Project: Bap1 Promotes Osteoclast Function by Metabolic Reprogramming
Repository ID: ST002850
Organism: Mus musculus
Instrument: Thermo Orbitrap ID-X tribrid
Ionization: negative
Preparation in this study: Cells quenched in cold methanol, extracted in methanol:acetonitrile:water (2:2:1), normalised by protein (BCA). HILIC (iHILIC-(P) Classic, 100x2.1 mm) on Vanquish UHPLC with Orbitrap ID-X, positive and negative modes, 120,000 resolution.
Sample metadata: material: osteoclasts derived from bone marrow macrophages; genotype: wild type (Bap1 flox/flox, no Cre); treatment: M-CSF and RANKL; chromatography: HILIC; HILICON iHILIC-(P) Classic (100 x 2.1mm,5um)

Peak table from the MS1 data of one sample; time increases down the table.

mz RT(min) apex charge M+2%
363.572 1.51 9.2e3 - -
405.198 1.51 5.8e3 - -
144.975 1.51 5.2e3 - -
449.202 1.51 4.0e3 - -
818.561 1.57 3.4e3 - -
748.533 1.57 3.3e3 - -
138.056 1.60 2.2e4 - -
108.045 1.60 9.2e3 - -
146.966 1.60 7.1e3 - -
215.838 1.60 4.4e3 - -
92.034 1.60 4.1e3 - -
468.172 1.60 3.3e3 - -
113.024 1.60 3.1e3 - -
870.593 1.60 2.7e3 - -
296.082 1.60 2.7e3 - -
141.030 1.60 2.1e3 - -
160.061 1.63 2.6e4 1 -
400.221 1.63 3.9e3 - -
339.927 1.63 3.5e3 - -
356.104 1.63 2.5e3 - -
120.045 1.63 1.9e3 - -
115.921 1.63 1.9e3 - -
125.036 1.66 1.9e4 - -
450.201 1.66 8.4e3 - -
89.027 1.66 7.6e3 - -
107.036 1.66 2.7e3 - -
133.052 1.66 1.9e3 - -
175.061 1.66 1.7e3 - -
114.936 1.69 3.3e4 - -
241.083 1.69 2.4e4 - -
196.029 1.69 2.3e4 - -
304.079 1.69 1.3e4 - -
186.046 1.69 8.9e3 - -
569.254 1.69 5.9e3 - -
235.954 1.69 5.7e3 - -
407.184 1.69 4.3e3 - -
145.087 1.69 2.2e3 - -
178.018 1.72 3.4e4 - -
89.027 1.72 1.1e4 1 -
92.034 1.72 4.1e3 - -
89.029 1.72 3.5e3 - -
89.030 1.72 1.6e3 - -
88.041 1.74 2.0e4 - -
473.263 1.74 7.2e3 - -
480.212 1.74 5.7e3 - -
359.139 1.74 5.6e3 - -
206.024 1.74 3.7e3 - -
229.130 1.74 3.5e3 - -
163.061 1.74 3.3e3 - -
237.092 1.74 2.9e3 - -
468.176 1.74 2.5e3 - -
425.225 1.74 2.1e3 - -
131.091 1.74 1.6e3 - -
157.052 1.74 1.6e3 - -
116.959 1.74 1.4e3 - -
203.104 1.77 3.0e4 1 -
181.051 1.77 1.6e4 - -
327.168 1.77 9.3e3 - -
129.103 1.77 4.0e3 - -
828.395 1.77 3.9e3 - -
316.171 1.77 2.7e3 - -
163.040 1.77 2.1e3 - -
153.092 1.77 1.4e3 - -
112.052 1.80 3.2e4 - -
154.006 1.80 1.2e4 - -
387.208 1.80 5.4e3 - -
828.382 1.80 2.8e3 - -
164.035 1.80 2.6e3 - -
170.082 1.80 2.4e3 - -
379.163 1.80 2.3e3 - -
109.942 1.80 2.3e3 - -
137.072 1.80 2.3e3 - -
156.041 1.80 2.0e3 - -
155.082 1.80 1.9e3 - -
103.040 1.83 3.1e4 - -
117.035 1.83 3.7e3 - -
96.960 1.83 3.6e3 - -
558.190 1.83 3.5e3 - -
136.052 1.83 2.0e3 - -
127.897 1.83 1.8e3 - -
88.040 1.86 3.5e4 - -
151.999 1.86 2.9e4 - -
96.977 1.86 2.0e4 - -
181.029 1.86 1.3e4 - -
152.999 1.86 1.3e4 - -
660.296 1.86 5.2e3 1 -
356.662 1.86 4.2e3 - -
288.120 1.86 3.8e3 - -
199.072 1.86 3.8e3 - -
344.183 1.86 2.7e3 - -
381.190 1.86 2.7e3 - -
661.298 1.86 2.1e3 - -
150.023 1.86 2.1e3 - -
231.088 1.86 1.7e3 - -
387.189 1.86 1.5e3 - -
114.936 1.89 3.6e4 - -
153.002 1.89 3.5e4 - -
228.127 1.89 2.7e4 - -
476.214 1.89 2.1e4 1 -
476.217 1.89 2.1e4 1 -
